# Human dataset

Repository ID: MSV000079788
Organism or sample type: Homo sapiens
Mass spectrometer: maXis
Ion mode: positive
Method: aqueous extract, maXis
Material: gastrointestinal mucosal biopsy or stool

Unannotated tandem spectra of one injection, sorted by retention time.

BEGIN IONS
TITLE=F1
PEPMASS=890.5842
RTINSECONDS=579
110.0662 46
123.0797 48
123.1128 52
134.9862 54
142.0310 60
155.0126 117
156.0826 57
159.0734 47
198.0521 69
216.0927 50
241.1277 44
294.3156 320
295.3157 100
302.1497 47
312.3257 292
313.2709 117
336.9721 50
339.2881 48
392.2896 114
407.1893 61
407.2406 50
445.2450 49
447.2526 60
448.3192 216
449.2047 52
449.3189 93
450.3275 55
466.3282 999
467.3309 300
469.2283 111
487.2057 46
563.2460 52
574.3151 46
631.2368 51
755.3038 52
888.3991 46
END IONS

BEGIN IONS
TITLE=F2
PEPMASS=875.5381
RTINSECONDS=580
95.0822 22
109.1001 28
112.9993 124
135.1152 28
169.0257 999
170.0289 79
171.0255 32
187.0363 96
239.2348 40
265.2504 83
266.2567 26
313.2719 622
314.2755 150
314.3190 21
315.2775 60
339.2873 817
340.2923 154
341.2954 35
407.2543 210
408.2566 63
433.2706 245
434.2705 43
447.2459 140
448.2531 50
END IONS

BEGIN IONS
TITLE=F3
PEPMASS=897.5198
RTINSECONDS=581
111.0854 27
112.9993 144
121.1015 29
130.8689 22
134.9821 140
149.1265 20
155.1155 21
167.8076 27
169.0253 563
187.0368 54
265.2556 28
313.2738 48
339.2877 940
340.2889 120
353.2646 34
361.2716 35
372.1689 26
379.2818 22
407.1884 21
407.8064 27
415.2169 35
429.2450 24
433.2685 186
434.2766 32
447.2460 999
448.2491 263
449.2498 35
455.2509 23
471.2433 26
473.2613 968
474.2650 259
475.2645 42
567.1824 21
END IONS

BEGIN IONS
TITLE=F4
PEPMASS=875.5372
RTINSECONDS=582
112.9995 125
135.1157 25
149.1320 22
169.0255 999
170.0294 84
187.0360 85
188.0397 31
239.2354 38
265.2512 48
313.2726 589
314.2745 117
315.2755 29
339.2894 725
340.2928 156
407.2534 221
408.2542 54
433.2678 178
434.2763 37
447.2488 33
448.2490 46
473.2769 25
END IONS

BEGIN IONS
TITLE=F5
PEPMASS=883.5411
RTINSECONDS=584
112.9986 86
129.0990 37
135.0471 25
152.1590 24
155.0116 21
169.0257 999
170.0297 77
177.1640 35
185.0864 20
187.0928 21
191.1742 21
203.0644 24
224.2148 27
247.1591 28
247.2390 33
247.2935 30
248.2572 21
265.2496 66
274.9359 25
330.9294 25
339.1593 21
339.2883 203
340.2891 23
343.1906 24
433.2690 198
434.2762 83
473.2595 235
474.2644 135
490.2201 32
495.2435 26
558.3503 20
577.2914 22
689.6880 25
780.0645 24
815.7729 22
877.4396 20
END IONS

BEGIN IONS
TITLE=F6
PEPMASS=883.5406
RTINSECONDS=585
105.1345 24
109.1007 29
112.9998 56
132.1020 20
134.9819 48
135.1135 35
169.0253 999
170.0267 82
171.0280 28
187.0086 22
187.0363 27
206.9749 23
247.2386 42
262.1902 23
265.2515 44
266.2467 45
279.1044 28
284.1602 23
317.9617 20
339.2884 203
340.2906 36
341.1939 22
373.0052 21
384.1552 22
431.2516 55
433.2692 210
434.2716 56
435.2730 30
447.2771 24
473.2624 246
474.2686 80
475.2653 26
495.2401 42
533.2610 24
719.3854 25
766.4338 23
END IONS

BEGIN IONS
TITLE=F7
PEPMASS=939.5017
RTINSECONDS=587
142.9557 103
183.1148 82
184.0763 79
206.0694 79
281.0904 79
313.2791 101
339.2873 262
340.2913 173
411.0146 82
433.1960 188
457.1971 145
458.1918 79
473.2629 88
474.2661 125
475.2106 253
476.2081 188
489.2269 999
490.2292 315
491.2336 84
492.3505 79
507.2377 212
569.1894 124
583.2129 128
584.2167 136
601.2231 110
625.2267 96
641.5511 79
657.2496 101
658.2424 121
659.2518 98
675.2565 92
889.4624 87
890.4854 92
907.4775 132
921.5002 185
939.5025 620
END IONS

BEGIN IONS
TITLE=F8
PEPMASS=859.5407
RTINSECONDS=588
109.1007 46
111.9847 46
112.9991 334
135.1187 34
141.1694 32
151.0185 51
152.0584 30
155.0115 30
165.1889 30
169.0253 999
170.0308 30
171.0313 36
187.0376 115
221.2224 41
250.2719 37
265.2556 94
297.2789 83
298.1274 30
298.2887 34
299.2962 66
313.2734 69
339.2874 505
340.2919 124
409.1481 38
409.2677 41
410.2682 72
411.2866 54
433.2667 310
434.2733 38
442.3053 30
447.2464 72
448.2468 48
473.2607 63
501.7028 34
544.0099 30
708.2383 32
END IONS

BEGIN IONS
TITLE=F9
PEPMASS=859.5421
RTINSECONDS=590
85.8680 25
97.1056 27
109.0966 24
112.9994 232
116.9352 24
124.0762 24
125.1324 27
157.0999 25
169.0262 999
170.0269 40
184.0701 28
187.0344 139
221.2288 31
236.1105 24
247.2421 43
259.1607 25
265.2502 70
268.1037 23
273.8461 23
279.2739 28
297.2824 43
299.2440 28
299.2943 62
313.2743 48
339.2877 573
340.2912 100
355.2215 24
407.2442 42
408.2612 34
409.2689 103
410.2739 39
411.2822 62
433.2705 188
434.2725 97
447.2510 48
559.2892 27
END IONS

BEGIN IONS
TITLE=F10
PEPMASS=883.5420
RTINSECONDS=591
95.0590 34
112.0395 36
112.9996 88
134.9818 153
135.1200 42
161.1317 37
169.0251 999
169.0648 37
170.0308 68
171.0282 59
187.0335 37
206.9693 33
221.1242 60
265.2498 86
266.2571 56
268.1753 34
339.2876 124
340.2945 80
363.2765 33
379.2802 63
431.2518 132
433.2687 329
434.2680 44
435.2777 65
447.2469 52
468.2081 33
472.2426 61
473.2629 925
473.3229 49
474.2630 292
475.2673 110
489.2393 40
495.2121 38
495.2458 46
555.2642 32
717.3719 33
END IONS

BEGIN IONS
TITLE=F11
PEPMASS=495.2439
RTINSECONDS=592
123.0510 97
124.9380 176
154.9398 268
155.0042 108
156.9619 414
163.0169 106
165.1685 106
168.9684 97
169.0252 101
180.9587 108
184.0719 355
187.0441 118
191.0836 104
204.9763 204
211.0586 127
212.9896 212
215.0975 99
230.9960 104
232.9689 99
271.1653 103
294.2789 104
301.1382 110
310.9861 103
327.2838 108
336.2299 127
337.0833 101
339.2961 101
343.9349 113
353.8143 117
413.3248 124
429.8242 101
447.3656 218
460.2209 106
463.2143 724
464.2182 158
495.2406 999
END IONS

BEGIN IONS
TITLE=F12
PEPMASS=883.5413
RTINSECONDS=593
112.9979 54
120.0814 35
136.0770 54
143.0841 36
157.0301 35
169.0244 967
170.0261 35
186.9707 34
187.0378 61
209.0199 52
265.2510 41
323.1220 35
339.2877 102
339.3570 32
340.2881 61
361.1012 32
379.0376 32
379.2841 44
389.2015 34
414.3676 34
431.0448 43
431.2505 108
433.1687 34
433.2702 335
434.2775 31
446.7310 41
455.2556 55
457.2492 33
467.1291 34
473.2622 999
474.2639 273
475.2112 47
475.2607 112
489.2221 82
500.1637 34
672.8217 36
END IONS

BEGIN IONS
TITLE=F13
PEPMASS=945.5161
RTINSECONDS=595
113.0052 72
123.0797 67
145.0932 61
159.0944 69
169.0238 85
185.8444 71
187.0332 128
213.1371 67
282.1614 69
288.1461 81
315.1785 60
322.2722 99
323.2722 77
357.6947 72
391.2041 68
396.3120 62
413.3226 112
414.3203 80
463.2211 101
464.2166 105
489.2177 66
493.3367 79
495.2435 999
495.4759 61
496.2456 261
498.3250 60
499.2624 98
500.2082 67
510.2115 69
538.1750 59
567.7413 74
584.1807 66
680.0284 71
711.8192 66
756.4296 65
866.9670 67
END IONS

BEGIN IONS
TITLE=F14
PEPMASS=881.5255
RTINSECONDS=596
104.0551 28
113.0003 45
122.0960 25
123.0819 23
134.9880 25
169.0255 290
196.1868 25
198.1630 23
199.1155 32
209.0123 40
214.1919 26
215.1384 26
244.1031 26
265.2528 28
339.2876 97
340.2973 29
340.3356 24
370.1663 23
379.2752 31
402.2062 27
409.2730 24
431.2509 98
432.2537 48
433.2697 121
434.2742 43
470.2233 34
473.1446 26
473.2625 999
474.2668 301
495.2239 31
591.7036 25
627.2182 25
646.4144 24
704.8046 23
825.0165 27
838.9344 29
END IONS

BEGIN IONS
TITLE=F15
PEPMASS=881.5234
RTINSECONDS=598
113.0008 39
134.9804 146
158.0880 24
169.0256 298
170.0294 48
187.0440 32
213.9097 29
225.1116 29
265.2461 30
339.2897 67
340.3244 23
362.2845 25
409.2579 41
431.2503 140
432.2512 64
433.2672 122
434.2639 39
436.8709 24
439.2589 25
447.2384 25
455.2478 57
465.2364 29
469.2388 28
473.2615 999
473.4001 26
474.2631 254
475.2695 43
476.3014 30
489.2157 23
562.5385 25
596.6309 23
627.3723 31
639.3082 25
655.2325 25
754.3972 28
867.4586 29
END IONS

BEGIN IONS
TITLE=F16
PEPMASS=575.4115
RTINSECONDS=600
124.0851 90
137.0410 77
150.9491 83
185.1216 71
200.1320 80
206.9692 107
207.9914 73
240.9548 92
241.1616 105
247.0997 92
253.0658 80
292.9062 90
296.0854 77
301.1365 142
316.1425 73
320.2663 84
321.2346 112
322.2401 81
367.0558 90
386.9342 77
389.2956 74
393.2274 80
417.2899 78
423.8161 101
427.1824 81
433.1190 92
471.7890 81
475.2364 71
487.1968 71
492.2422 74
495.2590 73
514.1025 91
530.1307 77
573.0314 168
573.1010 91
575.4102 999
END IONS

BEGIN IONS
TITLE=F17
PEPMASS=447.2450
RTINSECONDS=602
95.0853 46
97.0636 47
97.1042 50
109.1008 66
112.9997 480
113.1024 48
121.1002 46
125.0635 49
132.0107 44
134.9816 102
135.1145 98
137.1295 47
150.9434 52
168.9585 46
169.0248 651
179.1860 49
187.0344 96
190.1040 56
191.1908 55
206.8178 43
209.0163 104
240.2581 43
247.2448 43
259.0950 44
309.2010 53
313.2701 141
314.2758 64
315.2766 45
334.7881 47
339.2885 999
339.3571 50
407.1966 46
415.2216 51
431.1275 44
445.3205 51
447.2462 165
END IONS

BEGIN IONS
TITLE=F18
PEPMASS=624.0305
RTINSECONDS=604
393.9693 33
413.9752 22
455.9850 29
475.9916 29
477.9881 47
540.0042 119
558.0150 40
622.0291 999
624.0320 30
END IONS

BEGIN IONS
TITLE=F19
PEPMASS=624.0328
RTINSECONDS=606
331.9531 21
393.9707 33
415.9702 23
455.9863 24
475.9922 33
477.9886 45
540.0046 127
558.0137 41
622.0289 999
624.0308 21
END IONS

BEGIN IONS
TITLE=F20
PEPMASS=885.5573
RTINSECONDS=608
103.0518 54
105.8634 50
109.1007 71
112.9995 230
135.1419 49
138.0574 50
141.0631 48
167.0540 48
169.0255 999
170.0297 81
177.8490 72
187.0361 75
214.1569 49
265.2462 118
270.1221 49
325.3216 54
338.9849 54
339.2888 461
340.2936 183
341.3043 59
342.2986 55
433.2673 238
434.2821 58
435.2851 79
447.2449 67
455.9283 55
463.2263 51
473.2610 515
474.2613 291
475.2650 93
479.2503 128
479.3228 55
507.1853 67
538.1564 53
703.3749 64
829.2037 52
END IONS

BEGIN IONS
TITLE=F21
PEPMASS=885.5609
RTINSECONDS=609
97.1028 130
112.9998 152
137.1527 90
139.9275 79
149.1289 67
169.0251 999
170.0344 82
171.0365 118
172.8036 75
187.0355 197
213.0745 83
247.2497 70
249.2604 73
265.2547 90
267.2678 105
327.2854 82
339.2883 861
340.2911 175
341.3036 125
356.1424 72
411.3021 72
433.2685 200
433.3099 75
435.2807 110
438.3013 86
448.2405 78
453.2356 83
455.2451 69
459.2789 73
473.2585 424
474.2636 82
475.2688 104
479.2360 70
481.2902 81
489.2436 93
622.0043 67
END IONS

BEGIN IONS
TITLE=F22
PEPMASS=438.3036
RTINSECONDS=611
71.9904 32
93.0714 22
95.0872 27
98.9864 24
101.9229 23
109.1048 24
111.9427 29
112.9998 999
114.0185 27
122.1179 22
124.1227 22
125.0013 24
135.1165 26
137.1364 34
138.1369 29
148.1197 23
153.1315 24
155.0099 35
160.0058 24
169.0249 745
170.0281 122
171.0312 36
176.9905 36
185.0188 25
205.1944 23
212.8731 21
239.1931 24
275.2722 28
304.8126 26
327.2850 136
328.2928 40
340.2902 24
368.7868 27
381.7747 21
390.1982 23
424.0986 23
END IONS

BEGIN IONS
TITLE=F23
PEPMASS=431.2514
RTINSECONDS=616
94.9892 29
95.0871 76
96.0889 35
109.1039 63
112.9993 863
113.0559 42
115.0364 28
121.1020 34
123.1150 29
131.0805 32
133.0990 42
137.0023 41
137.1284 31
139.0135 51
149.1278 28
151.0126 40
169.0250 999
171.1405 28
186.0233 30
189.0912 30
191.0069 133
191.9336 32
193.1941 36
199.0201 29
200.9399 28
203.1777 31
249.2573 29
258.1888 31
278.1290 37
283.2107 29
319.1468 29
337.2670 30
337.2949 35
339.2825 30
399.2286 29
431.2558 172
END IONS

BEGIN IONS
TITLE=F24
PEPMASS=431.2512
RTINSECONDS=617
52.9282 38
75.0324 48
84.0068 40
92.8797 47
94.9882 82
105.0693 38
111.0779 47
112.9993 767
114.0050 46
131.0090 49
134.9837 40
137.0457 36
145.0684 53
147.0518 53
151.0234 34
161.1392 36
169.0257 999
179.1769 60
180.9239 35
187.0332 38
191.0057 41
191.0708 75
198.9443 36
213.9126 43
223.0704 38
233.1196 55
239.0995 34
240.9548 46
263.0794 35
293.8596 38
303.3463 59
337.2677 78
338.2728 36
339.2801 37
345.2042 40
431.2526 111
END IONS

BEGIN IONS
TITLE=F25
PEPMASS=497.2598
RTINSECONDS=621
113.0004 110
131.9718 54
134.9825 54
135.0772 54
156.9624 555
157.9781 53
169.0285 117
183.9146 52
184.0305 54
184.0699 201
198.9767 56
211.0701 68
212.9924 60
224.9833 54
230.9996 52
256.1296 52
276.9766 54
327.2832 52
329.2384 164
330.2354 64
390.2963 68
408.9109 56
414.0357 76
425.2987 60
453.2370 57
454.0880 60
459.2021 71
461.5265 54
463.2197 70
464.9662 55
465.2365 400
465.7626 78
466.2336 214
495.2434 178
495.3395 54
497.2553 999
END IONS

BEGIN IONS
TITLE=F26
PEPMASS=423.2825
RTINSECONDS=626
98.9868 101
109.1007 126
112.9999 882
129.9813 103
137.0014 76
139.0134 195
151.0185 90
155.0101 89
158.9764 80
167.1516 92
169.0255 999
170.0311 165
170.0889 84
181.0254 98
186.9543 80
187.0331 108
193.0255 76
200.9511 78
209.0648 80
212.1456 100
218.0548 94
230.8891 97
239.2392 100
261.2512 94
303.2354 78
313.2700 313
314.2897 90
318.2488 80
321.1419 87
324.0015 97
365.1957 277
366.1841 148
369.1379 75
376.2447 76
412.8675 89
421.3153 142
END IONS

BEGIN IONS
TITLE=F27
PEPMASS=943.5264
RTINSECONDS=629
169.0260 150
226.1117 118
297.9318 128
322.9576 160
341.2379 130
341.3050 397
342.3031 382
352.9448 215
389.9585 133
392.9671 183
433.1792 116
478.2245 160
479.2443 148
489.2120 178
490.2177 200
491.2150 254
491.2473 321
492.2489 151
493.2129 156
495.2420 151
497.2591 121
502.0501 135
509.2518 155
571.2115 153
585.2241 299
603.2317 119
603.6330 128
658.2263 138
659.2674 165
677.2576 151
757.4811 141
911.5153 141
925.5083 141
927.4838 136
941.5131 138
943.5349 999
END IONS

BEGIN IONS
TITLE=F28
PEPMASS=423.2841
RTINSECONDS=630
94.9969 71
97.0969 72
98.9646 52
98.9862 63
105.0713 52
107.0488 67
111.1177 76
113.0004 503
113.0854 69
116.9846 49
120.0879 55
122.0695 63
123.0752 63
130.0969 58
137.0006 110
140.9876 57
149.0197 58
151.0136 50
155.0106 176
157.0152 51
163.0752 50
165.9716 54
169.0266 999
170.0305 56
171.0313 73
196.9754 66
225.1682 58
234.0015 60
242.9521 51
259.1574 64
284.9796 66
295.1626 78
313.2722 228
314.2725 76
332.2142 52
365.1883 83
END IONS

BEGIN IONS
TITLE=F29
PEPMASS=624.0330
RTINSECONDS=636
331.9529 24
393.9693 33
413.9753 23
455.9862 29
475.9912 42
477.9889 53
540.0053 136
541.0085 24
558.0153 52
622.0287 999
624.0326 24
END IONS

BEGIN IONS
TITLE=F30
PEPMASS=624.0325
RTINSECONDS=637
393.9686 34
413.9747 26
415.9703 26
455.9873 23
475.9915 38
477.9888 51
540.0045 140
558.0153 39
622.0290 999
624.0300 22
END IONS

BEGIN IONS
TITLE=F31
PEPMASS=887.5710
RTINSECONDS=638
97.0989 26
111.1175 26
112.9997 168
121.0996 28
125.1324 28
131.9832 27
137.1341 28
151.0187 28
159.0943 28
169.0250 999
170.0279 43
185.0220 28
186.8103 34
187.0353 137
221.1359 29
249.0972 38
249.2558 49
262.1420 32
267.2645 27
294.1356 27
325.8253 27
339.2901 37
340.2870 33
341.3017 273
342.3063 127
342.3479 27
344.3183 32
412.2217 27
433.2691 28
435.2864 239
436.2904 41
457.2765 40
475.2774 71
497.2516 33
500.2814 27
704.1394 29
END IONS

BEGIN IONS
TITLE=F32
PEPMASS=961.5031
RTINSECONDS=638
120.0858 160
208.9787 177
231.0977 172
260.9633 230
280.9715 233
294.9270 177
295.2241 160
334.9374 298
336.9417 274
341.3042 999
342.3080 534
351.9401 233
356.9506 162
392.9622 364
394.9555 262
475.2860 172
507.2016 187
507.2204 274
509.2072 386
510.8941 223
511.2057 354
527.2275 170
528.2194 250
600.1974 228
603.2041 199
619.2054 170
659.2170 337
660.2280 262
661.2470 247
677.2323 257
697.2256 199
777.4573 238
827.3843 162
914.4573 165
959.4886 194
961.5091 407
END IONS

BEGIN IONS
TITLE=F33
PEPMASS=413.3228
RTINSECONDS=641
113.0006 119
114.9767 76
116.9761 72
147.1090 86
149.0634 69
155.9760 81
167.0798 78
169.0214 83
171.0340 72
173.9186 69
191.1166 89
199.0229 89
201.9443 67
208.0373 95
212.8818 105
217.1020 66
220.0496 75
224.9805 78
234.0959 101
257.2252 70
261.9683 75
266.0928 79
274.1851 92
281.7742 91
285.8159 95
306.7904 75
311.1916 76
312.2669 69
313.2301 104
352.2756 85
353.7807 83
357.2550 86
372.2189 72
382.9136 67
411.3909 104
413.3215 999
END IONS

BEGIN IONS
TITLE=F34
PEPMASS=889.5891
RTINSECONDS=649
53.0584 43
108.1167 44
112.9982 143
113.0171 39
123.1215 31
137.1271 33
169.0253 999
170.0250 60
170.0501 37
187.0342 120
207.2095 36
249.2572 32
267.2625 45
268.2704 35
285.0904 35
309.0086 37
327.3104 33
332.3374 37
339.2852 48
341.3040 428
342.3041 268
343.3342 32
355.0566 35
397.2106 40
415.1406 32
427.7865 33
433.2644 47
435.2845 227
436.2838 65
438.3034 59
455.2408 37
481.2593 31
545.2252 33
573.1627 48
627.1829 33
692.3476 37
END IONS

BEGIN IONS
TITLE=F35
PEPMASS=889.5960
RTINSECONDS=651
97.1017 35
99.0842 37
111.1187 52
113.0002 229
169.0280 999
169.2155 42
170.0318 86
171.0407 39
184.0808 49
187.0384 96
199.1593 43
267.2636 34
268.0215 36
325.3098 39
341.3047 600
342.3136 77
367.2763 39
369.9821 37
420.0718 34
434.3318 41
435.2888 143
435.3348 45
435.3888 38
436.2963 128
436.6880 38
437.3043 123
438.1513 40
457.2629 98
475.2148 37
489.2921 43
543.6025 33
547.3303 34
553.2569 34
554.8103 34
583.1718 33
645.1622 35
END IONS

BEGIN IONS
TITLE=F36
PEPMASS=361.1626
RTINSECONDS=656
130.9973 774
139.0049 694
140.9831 636
142.9996 451
148.9881 506
150.9803 628
151.0018 467
153.9915 431
154.9988 798
156.9813 479
157.0132 492
164.9941 439
165.0179 409
166.9995 781
168.9955 539
169.0142 746
170.9932 808
172.9867 568
174.9885 616
176.9951 596
177.0175 515
179.0021 480
181.0157 397
182.9958 445
185.0114 999
187.0048 489
189.0010 375
191.0009 526
192.9906 387
193.0100 397
203.0148 441
205.0516 457
211.0238 594
223.0242 913
225.0187 389
231.0272 431
END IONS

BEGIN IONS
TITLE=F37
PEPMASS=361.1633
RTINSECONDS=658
122.9741 356
130.9988 866
140.9839 533
142.9823 363
142.9963 386
148.9890 372
151.0031 478
152.9986 579
153.9906 535
154.9983 586
156.9785 452
156.9926 420
157.0141 480
164.9925 482
165.0189 430
166.9997 606
169.0131 682
170.9928 999
174.9872 381
176.9919 478
177.0167 420
179.0045 397
182.9901 678
183.0129 459
184.9844 379
185.0096 820
189.0038 528
194.9912 340
199.0009 666
205.0101 331
209.0095 370
213.0158 360
223.0245 627
227.0402 358
229.0299 510
243.0320 395
END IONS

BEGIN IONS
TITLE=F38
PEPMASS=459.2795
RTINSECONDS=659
112.9993 116
134.9791 170
135.1154 54
144.9986 51
167.0707 56
167.8449 62
169.0230 349
177.0135 54
179.0132 73
189.0050 51
191.0057 356
195.0287 50
198.0510 50
206.0164 56
215.8602 53
216.0472 56
220.0330 51
241.0702 52
274.9519 91
284.1023 54
292.9703 59
295.0237 51
317.1778 52
319.1880 52
320.2104 55
320.9669 55
321.9675 53
336.1935 52
337.2014 102
363.2822 50
365.2973 141
419.1095 52
425.2381 50
429.2745 52
457.2657 98
459.2776 999
END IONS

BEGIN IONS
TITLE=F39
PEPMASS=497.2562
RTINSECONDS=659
107.0850 91
109.0999 79
111.0456 120
113.0004 156
134.9791 98
156.9614 557
169.0249 507
172.9747 108
176.9554 93
176.9871 110
184.0726 209
184.1019 99
185.0119 80
187.0366 91
212.9864 136
214.0475 98
220.9451 107
221.1367 79
254.0767 93
277.9942 88
278.9562 91
332.8387 89
335.0436 80
345.1534 85
349.2944 77
351.2549 96
352.2354 96
367.2014 79
367.3160 207
415.0807 80
423.2769 80
465.2296 530
466.2322 178
481.7853 83
495.2286 83
497.2549 999
END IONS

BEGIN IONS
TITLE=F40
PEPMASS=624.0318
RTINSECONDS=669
393.9684 32
413.9752 26
415.9704 22
455.9846 23
475.9919 30
477.9873 44
540.0045 109
558.0148 38
622.0288 999
624.0332 23
END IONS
